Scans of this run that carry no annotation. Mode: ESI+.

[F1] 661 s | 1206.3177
mz,intensity
133.0854,4
283.2647,10
309.2801,100
310.2839,22
1203.3306,5
1203.8376,6
1204.3352,6
1204.8113,6
1206.3148,36

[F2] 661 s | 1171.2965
mz,intensity
133.0866,5
283.2636,43
284.2678,11
309.2799,100
310.2834,21
1168.3112,6
1168.8164,7
1169.3153,6
1169.7854,9
1171.2916,43

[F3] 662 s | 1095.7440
mz,intensity
265.2553,4
283.2645,15
307.2639,10
309.2802,100
310.2834,23
1092.2480,6
1092.7483,6
1093.2607,5
1093.7705,4
1095.7434,32

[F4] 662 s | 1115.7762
mz,intensity
133.0868,5
265.2544,4
283.2643,15
307.2632,7
309.2801,100
310.2834,24
1113.7598,7
1114.2631,8
1115.7823,6

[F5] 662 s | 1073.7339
mz,intensity
283.2645,24
307.2640,11
309.2800,100
310.2828,23
1069.7300,6
1070.2329,12
1070.7346,9
1071.2469,6
1071.7462,4
1073.7307,27

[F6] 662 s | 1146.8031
mz,intensity
133.0853,8
281.2488,5
283.2639,41
284.2676,10
307.2645,5
309.2797,100
310.2829,20
1146.7903,5

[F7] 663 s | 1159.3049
mz,intensity
133.0861,5
283.2643,22
284.2692,4
307.2637,6
309.2805,100
310.2831,21
1157.7841,9
1159.2976,6

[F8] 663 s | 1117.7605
mz,intensity
133.0863,5
283.2645,14
307.2638,6
309.2800,100
310.2838,24
1114.2628,8
1114.7611,6
1115.2773,5
1115.7781,6
1117.7585,34

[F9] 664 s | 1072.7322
mz,intensity
133.0872,5
283.2637,20
307.2628,12
309.2799,100
310.2840,26
1069.7307,11
1070.2322,12
1070.7386,8
1072.7253,20

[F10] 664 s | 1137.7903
mz,intensity
133.0869,6
283.2645,18
307.2634,7
309.2802,100
310.2840,22
1135.7657,8
1136.2766,11

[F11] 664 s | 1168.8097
mz,intensity
133.0866,7
283.2647,43
284.2683,6
307.2646,5
309.2799,100
310.2837,18
1168.8168,6

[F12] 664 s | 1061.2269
mz,intensity
283.2640,43
284.2679,7
307.2640,11
309.2803,100
310.2831,23
311.2876,4
1058.2421,5
1058.7478,4
1059.7208,25
1061.2273,36

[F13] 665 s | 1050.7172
mz,intensity
283.2642,27
284.2679,7
307.2652,16
308.2684,5
309.2804,100
310.2828,23
1047.7183,15
1048.2209,20
1048.7257,10
1050.7117,27

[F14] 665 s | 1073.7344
mz,intensity
133.0856,5
283.2640,21
307.2648,14
309.2800,100
310.2839,19
1069.7263,5
1070.2321,10
1070.7365,8
1071.2411,6
1073.7285,30

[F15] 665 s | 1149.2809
mz,intensity
133.0866,6
283.2644,47
284.2664,10
309.2798,100
310.2841,24
1146.2937,6
1146.7944,7
1147.2976,5
1147.7804,12
1149.2804,46

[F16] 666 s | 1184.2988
mz,intensity
133.0869,6
283.2647,17
309.2800,100
310.2841,23
1180.3008,5
1180.7994,7
1181.3196,5
1181.8073,6
1182.3207,4
1184.3007,33

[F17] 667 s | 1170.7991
mz,intensity
133.0870,5
283.2647,40
284.2675,9
309.2802,100
310.2847,25
311.2862,4
1168.3080,4
1168.8162,5
1170.7903,33

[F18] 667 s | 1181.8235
mz,intensity
133.0867,7
265.2545,4
283.2641,12
309.2799,100
310.2844,22
1179.7925,7
1180.3015,8
1181.8132,5

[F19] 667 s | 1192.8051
mz,intensity
133.0860,5
283.2642,35
284.2688,9
309.2799,100
310.2839,23
1190.8213,7
1192.8027,33

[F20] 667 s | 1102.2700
mz,intensity
133.0863,5
283.2638,35
284.2684,8
307.2636,7
309.2799,100
310.2841,23

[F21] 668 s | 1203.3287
mz,intensity
133.0876,6
283.2646,9
307.2645,4
309.2801,100
310.2834,21
1203.3221,5

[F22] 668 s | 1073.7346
mz,intensity
133.0866,6
283.2643,19
307.2643,10
309.2799,100
310.2824,23
1069.7332,6
1070.2308,10
1070.7351,7
1071.2406,7
1073.7313,28

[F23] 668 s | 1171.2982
mz,intensity
133.0866,6
283.2643,40
284.2675,8
309.2804,100
310.2831,21
1168.3083,5
1168.8123,6
1169.3109,4
1169.7898,8
1171.2944,45

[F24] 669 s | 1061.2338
mz,intensity
133.0866,5
281.2485,6
283.2651,37
284.2669,6
307.2659,10
309.2801,100
310.2835,20
1058.2455,5
1059.7202,27
1061.2280,36

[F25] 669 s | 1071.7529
mz,intensity
133.0868,5
265.2534,5
283.2646,21
307.2641,15
308.2679,4
309.2802,100
310.2849,22
1069.7352,8
1070.2366,12

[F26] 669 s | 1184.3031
mz,intensity
133.0867,5
283.2643,14
309.2800,100
310.2839,25
1180.7998,5
1181.3193,6
1181.8136,5
1182.3157,4
1182.7942,7
1184.2991,33

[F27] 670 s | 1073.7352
mz,intensity
133.0865,6
283.2643,20
307.2651,13
309.2800,100
310.2834,26
1069.7250,6
1070.2327,8
1070.7334,8
1071.2480,6
1073.7302,29

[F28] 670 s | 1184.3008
mz,intensity
133.0864,7
283.2645,15
309.2802,100
310.2827,23
1180.8005,5
1181.3162,6
1181.8137,6
1182.3195,5
1184.3013,37

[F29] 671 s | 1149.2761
mz,intensity
133.0865,6
283.2648,42
284.2686,8
309.2804,100
310.2841,21
1146.2864,5
1146.8066,6
1147.2966,6
1147.7629,10
1149.2783,51

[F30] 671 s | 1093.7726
mz,intensity
133.0860,6
265.2539,5
283.2644,16
307.2643,9
309.2802,100
310.2831,20
1091.7424,7
1092.2441,8

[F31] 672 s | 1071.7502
mz,intensity
133.0861,5
265.2550,4
283.2652,23
284.2683,4
307.2643,14
309.2806,100
310.2840,22
1069.7319,10
1070.2327,14

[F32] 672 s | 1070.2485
mz,intensity
133.0871,5
265.2535,5
283.2649,24
284.2662,5
307.2649,11
309.2798,100
310.2843,24
1068.7200,5
1070.2373,8

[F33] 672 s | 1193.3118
mz,intensity
133.0872,7
283.2646,36
284.2714,6
309.2801,100
310.2828,22
1190.3232,4
1190.8202,6
1193.3060,42

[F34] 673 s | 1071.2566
mz,intensity
133.0873,4
283.2650,18
307.2635,13
309.2805,100
310.2836,26
1069.2238,4
1069.7336,9
1071.2529,6

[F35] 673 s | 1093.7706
mz,intensity
133.0862,5
283.2652,16
307.2654,9
309.2799,100
310.2833,22
1090.7378,5
1091.7430,9
1092.2495,11
1093.7598,4

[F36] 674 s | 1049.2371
mz,intensity
133.0865,5
283.2649,30
284.2675,4
307.2643,15
309.2798,100
310.2835,20
1046.7096,5
1047.2075,6
1047.7167,15
1049.2333,7

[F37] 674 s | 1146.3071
mz,intensity
133.0862,7
283.2640,37
284.2691,9
309.2809,100
310.2834,20
1146.2997,5

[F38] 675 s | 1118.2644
mz,intensity
283.2646,18
307.2634,5
309.2800,100
310.2827,24
1114.2578,6
1114.7614,9
1115.2734,8
1115.7800,7
1116.7515,17
1118.2621,44

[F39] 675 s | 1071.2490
mz,intensity
133.0869,5
265.2535,4
283.2646,21
307.2636,10
309.2799,100
310.2834,19
1069.7310,13
1071.2461,4

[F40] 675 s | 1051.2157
mz,intensity
133.0864,7
283.2643,28
307.2630,17
309.2797,100
310.2839,24
1047.7126,16
1048.2189,18
1048.7250,13
1049.2231,9
1051.2139,35

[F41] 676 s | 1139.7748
mz,intensity
133.0867,5
283.2649,19
309.2801,100
310.2836,22
1135.7722,6
1136.2705,13
1136.7761,9
1137.2823,6
1137.7908,7
1139.7694,34

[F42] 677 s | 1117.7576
mz,intensity
283.2646,14
307.2635,7
309.2801,100
310.2835,22
1113.7615,6
1114.2628,10
1114.7604,7
1115.2695,6
1115.7756,6
1117.7605,37

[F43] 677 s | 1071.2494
mz,intensity
133.0868,6
283.2645,23
284.2695,5
307.2639,11
309.2798,100
310.2835,20
1069.7289,11
1071.2480,5

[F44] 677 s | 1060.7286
mz,intensity
133.0871,4
265.2528,4
283.2642,38
284.2665,7
307.2649,8
309.2802,100
310.2842,18
1057.7262,4
1058.7466,5
1060.7247,37

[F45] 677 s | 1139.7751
mz,intensity
283.2640,18
307.2636,5
309.2795,100
310.2832,23
1135.7617,5
1136.2732,12
1136.7748,9
1137.2803,8
1137.7953,7
1139.7721,33

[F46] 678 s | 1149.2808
mz,intensity
133.0869,7
283.2642,41
284.2682,8
309.2800,100
310.2834,21
1146.2955,7
1146.7986,8
1147.2992,6
1147.7723,11
1149.2798,51

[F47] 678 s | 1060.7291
mz,intensity
133.0869,5
265.2563,4
283.2652,28
284.2665,5
307.2634,10
309.2801,100
310.2832,18
1060.7242,34

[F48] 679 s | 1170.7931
mz,intensity
89.0595,5
133.0865,6
265.2552,5
283.2642,38
284.2679,7
309.2798,100
310.2838,25
1168.3167,5
1168.8102,7
1170.7924,38

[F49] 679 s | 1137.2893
mz,intensity
133.0862,5
283.2642,22
284.2688,4
307.2638,4
309.2801,100
310.2835,19
1135.7698,11
1137.2850,6

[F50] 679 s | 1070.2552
mz,intensity
133.0871,5
265.2542,4
283.2647,23
307.2655,11
309.2798,100
310.2829,21

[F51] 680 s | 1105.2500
mz,intensity
133.0865,6
283.2639,35
284.2685,7
307.2616,5
309.2804,100
310.2839,19
311.2842,5
1102.2749,4
1103.7463,12
1105.2529,43

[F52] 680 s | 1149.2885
mz,intensity
133.0868,5
283.2643,38
284.2665,8
309.2802,100
310.2813,20
1146.2982,5
1146.7963,6
1147.2959,5
1147.7675,9
1149.2794,47

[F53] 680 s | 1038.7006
mz,intensity
265.2563,6
281.2470,8
283.2645,46
284.2664,9
307.2628,16
309.2805,100
310.2832,25
1035.2178,6
1035.7163,5
1038.7104,52

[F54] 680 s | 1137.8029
mz,intensity
133.0860,6
283.2657,22
307.2641,7
309.2795,100
310.2826,20
1135.7703,13
1136.2705,15
1137.7963,5

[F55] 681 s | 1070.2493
mz,intensity
133.0858,5
265.2543,5
283.2648,24
284.2674,6
307.2648,12
309.2802,100
310.2839,24
1068.7126,4

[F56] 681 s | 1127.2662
mz,intensity
283.2646,38
284.2684,8
307.2637,4
309.2802,100
310.2827,17
311.2878,5
1124.7793,6
1125.2842,5
1125.7572,12
1127.2651,44

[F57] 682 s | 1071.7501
mz,intensity
133.0875,4
283.2659,17
284.2685,4
307.2636,11
309.2798,100
310.2837,21
1068.7104,4
1069.7314,9
1070.2328,13

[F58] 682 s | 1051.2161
mz,intensity
133.0865,5
283.2636,30
307.2640,13
309.2796,100
310.2826,23
1047.7181,12
1048.2170,16
1048.7239,13
1049.2305,6
1051.2141,31

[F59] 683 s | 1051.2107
mz,intensity
133.0864,6
283.2642,24
307.2651,16
309.2797,100
310.2834,19
1047.7203,12
1048.2219,17
1048.7216,9
1049.2288,9
1051.2142,35

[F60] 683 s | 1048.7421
mz,intensity
265.2531,4
283.2643,34
307.2638,12
308.2677,4
309.2798,100
310.2825,20
311.2900,4
1047.2179,7

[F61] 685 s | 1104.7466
mz,intensity
133.0860,7
283.2649,41
284.2661,8
307.2646,7
309.2800,100
310.2837,22
1102.2711,5
1102.7681,5
1104.7545,44

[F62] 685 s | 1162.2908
mz,intensity
133.0867,6
283.2651,17
307.2658,5
309.2799,100
310.2834,22
1158.7860,8
1159.2946,6
1159.8016,6
1160.7799,11
1162.2845,39

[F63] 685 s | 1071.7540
mz,intensity
133.0868,5
265.2537,4
283.2640,14
307.2638,11
309.2799,100
310.2814,15
1068.7236,4
1069.7279,9
1070.2325,11
1071.7496,4

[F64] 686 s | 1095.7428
mz,intensity
133.0860,6
283.2643,15
307.2649,8
309.2793,100
310.2829,20
1092.2450,10
1092.7462,10
1093.2527,6
1093.7557,7
1095.7444,42

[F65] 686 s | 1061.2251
mz,intensity
265.2526,6
283.2648,38
307.2640,10
309.2802,100
310.2830,22
311.2876,5
1058.2472,5
1058.7278,5
1059.7183,24
1061.2291,42

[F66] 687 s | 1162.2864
mz,intensity
133.0872,5
283.2649,17
309.2803,100
310.2829,23
1158.2800,7
1158.7860,8
1159.3010,8
1159.8002,6
1160.7758,9
1162.2864,44

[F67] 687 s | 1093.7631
mz,intensity
283.2637,18
307.2661,6
309.2796,100
310.2845,19
311.2877,4
1091.7490,10
1092.2466,12
1093.7665,4

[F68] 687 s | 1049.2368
mz,intensity
133.0861,5
265.2557,6
283.2647,27
284.2694,6
307.2647,16
309.2801,100
310.2829,25
1047.2173,8
1047.7125,16
1049.2240,6

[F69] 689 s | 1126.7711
mz,intensity
133.0866,6
283.2644,40
284.2681,9
307.2643,4
309.2801,100
310.2843,21
1124.7853,6
1126.7657,39

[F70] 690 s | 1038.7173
mz,intensity
89.0602,5
133.0870,6
281.2503,7
283.2655,38
284.2692,11
307.2641,9
309.2805,100
310.2827,21
1036.2262,4
1038.7113,59

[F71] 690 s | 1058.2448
mz,intensity
133.0868,6
265.2552,5
283.2635,37
284.2661,8
307.2630,5
309.2799,100
310.2826,19
1058.2466,6

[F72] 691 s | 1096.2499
mz,intensity
265.2538,5
283.2650,19
307.2646,7
309.2799,100
310.2819,21
1092.2466,7
1092.7443,8
1093.2634,8
1094.7406,20
1096.2500,53

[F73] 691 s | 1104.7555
mz,intensity
133.0863,5
283.2650,38
284.2687,9
309.2801,100
310.2834,24
1102.7722,8
1104.7539,43

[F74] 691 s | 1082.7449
mz,intensity
133.0865,6
281.2486,4
283.2638,32
284.2683,8
307.2662,6
309.2805,100
310.2837,15
1080.7472,5
1082.7380,39

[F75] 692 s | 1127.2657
mz,intensity
133.0864,6
283.2646,47
284.2672,8
307.2657,6
309.2805,100
310.2844,23
1124.2775,6
1124.7839,7
1125.7556,15
1127.2666,61

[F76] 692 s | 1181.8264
mz,intensity
133.0855,4
283.2649,10
309.2800,100
310.2838,20
1179.7925,6
1180.3047,8
1181.8143,6

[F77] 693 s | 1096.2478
mz,intensity
265.2542,6
283.2646,20
309.2796,100
310.2831,24
1092.2533,8
1092.7493,8
1093.2654,6
1093.7661,7
1094.7407,19
1096.2474,49

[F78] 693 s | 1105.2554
mz,intensity
133.0849,6
283.2641,46
284.2661,8
307.2650,5
309.2798,100
310.2835,22
1102.2689,5
1102.7659,5
1103.7448,17
1105.2537,45

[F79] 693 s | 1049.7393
mz,intensity
177.1122,4
283.2638,24
284.2688,7
307.2647,14
309.2796,100
310.2839,24
1046.7201,5
1047.2181,5
1047.7147,16
1048.2228,15

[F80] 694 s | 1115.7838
mz,intensity
133.0869,6
283.2653,20
307.2641,5
309.2798,100
310.2844,22
1113.7577,12
1114.2557,19
1115.7742,5

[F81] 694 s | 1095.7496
mz,intensity
265.2537,6
283.2635,17
307.2632,7
309.2801,100
310.2843,22
1091.7413,6
1092.2474,10
1092.7457,10
1093.2570,8
1095.7454,43

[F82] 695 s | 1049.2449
mz,intensity
265.2539,6
283.2640,27
284.2672,7
307.2639,15
309.2801,100
310.2838,24
1046.7128,7
1047.2178,7
1047.7207,17
1049.2343,7

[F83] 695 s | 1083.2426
mz,intensity
283.2635,27
284.2688,9
307.2655,7
309.2806,100
310.2834,23
1080.7444,6
1081.7336,14
1083.2417,45

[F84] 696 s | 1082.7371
mz,intensity
133.0866,5
281.2461,5
283.2643,38
284.2673,6
307.2657,5
309.2796,100
310.2836,22
1082.7383,46

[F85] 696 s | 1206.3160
mz,intensity
133.0856,5
283.2636,13
309.2800,100
310.2843,27
1203.3341,5
1203.8320,6
1204.3319,8
1204.8116,6
1206.3156,71

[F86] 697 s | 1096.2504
mz,intensity
283.2652,18
307.2632,5
309.2799,100
310.2838,26
1092.2537,9
1092.7504,10
1093.2645,10
1093.7594,5
1094.7395,17
1096.2474,52

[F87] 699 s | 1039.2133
mz,intensity
133.0843,6
283.2642,39
284.2682,8
307.2657,10
309.2799,100
310.2834,23
311.2877,6
1037.1886,5
1037.7032,30
1039.2123,43

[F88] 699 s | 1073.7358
mz,intensity
283.2644,18
307.2639,7
309.2801,100
310.2828,22
1069.7250,9
1070.2380,10
1070.7336,9
1071.2413,8
1073.7312,41

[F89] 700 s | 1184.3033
mz,intensity
283.2633,12
309.2798,100
310.2833,23
1180.3022,6
1180.7986,6
1181.3125,6
1181.8143,9
1182.3191,7
1182.7982,9
1184.3010,70

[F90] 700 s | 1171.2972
mz,intensity
133.0863,8
283.2640,32
284.2684,7
309.2797,100
310.2841,22
1168.8086,6
1169.7777,10
1171.2931,62

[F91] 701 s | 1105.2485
mz,intensity
281.2457,5
283.2642,44
284.2676,11
307.2641,5
309.2799,100
310.2830,21
1102.7632,6
1103.2244,6
1105.2534,62

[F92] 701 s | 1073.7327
mz,intensity
283.2652,18
307.2631,12
309.2798,100
310.2841,23
1069.7324,7
1070.2319,12
1070.7339,10
1071.2458,7
1071.7491,6
1073.7311,56

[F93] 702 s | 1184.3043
mz,intensity
283.2654,9
309.2800,100
310.2825,20
1180.2903,5
1180.7988,5
1181.3060,7
1181.8219,6
1182.3168,6
1182.7997,9
1184.2991,67

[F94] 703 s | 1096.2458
mz,intensity
283.2642,19
307.2616,7
309.2794,100
310.2834,23
1092.2490,10
1092.7443,11
1093.2537,7
1093.7703,7
1094.7354,18
1096.2504,58

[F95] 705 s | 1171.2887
mz,intensity
133.0876,7
283.2660,34
284.2701,5
309.2799,100
310.2834,17
311.2880,5
1168.3074,7
1168.8210,6
1169.3105,6
1171.2916,77

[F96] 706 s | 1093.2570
mz,intensity
133.0863,6
265.2504,4
283.2639,20
307.2617,7
309.2800,100
310.2841,20
1090.7448,4
1091.7438,16
1093.2582,6

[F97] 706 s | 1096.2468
mz,intensity
283.2642,20
307.2692,5
309.2803,100
310.2842,25
1092.2443,8
1092.7462,12
1093.2573,13
1093.7548,6
1094.7400,17
1096.2485,59

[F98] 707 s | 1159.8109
mz,intensity
133.0868,6
283.2654,14
307.2646,4
309.2799,100
310.2825,18
1157.7802,9
1158.2847,11
1159.8031,5

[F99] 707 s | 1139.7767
mz,intensity
283.2657,17
307.2658,4
309.2796,100
310.2836,23
1135.7742,4
1136.2731,14
1136.7710,11
1137.2812,7
1137.7915,7
1139.7732,49

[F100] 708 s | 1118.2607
mz,intensity
133.0869,5
283.2640,25
309.2800,100
310.2837,22
1114.2642,11
1114.7550,11
1115.2664,9
1115.7777,7
1116.7538,14
1118.2620,51

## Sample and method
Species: Leptospira
MS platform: maXis
Run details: method: C18 RP-UHPLC, maXis Impact, positive mode; extract: 40 mL culture volume extracted; medium: minimal medium (MM)
Repository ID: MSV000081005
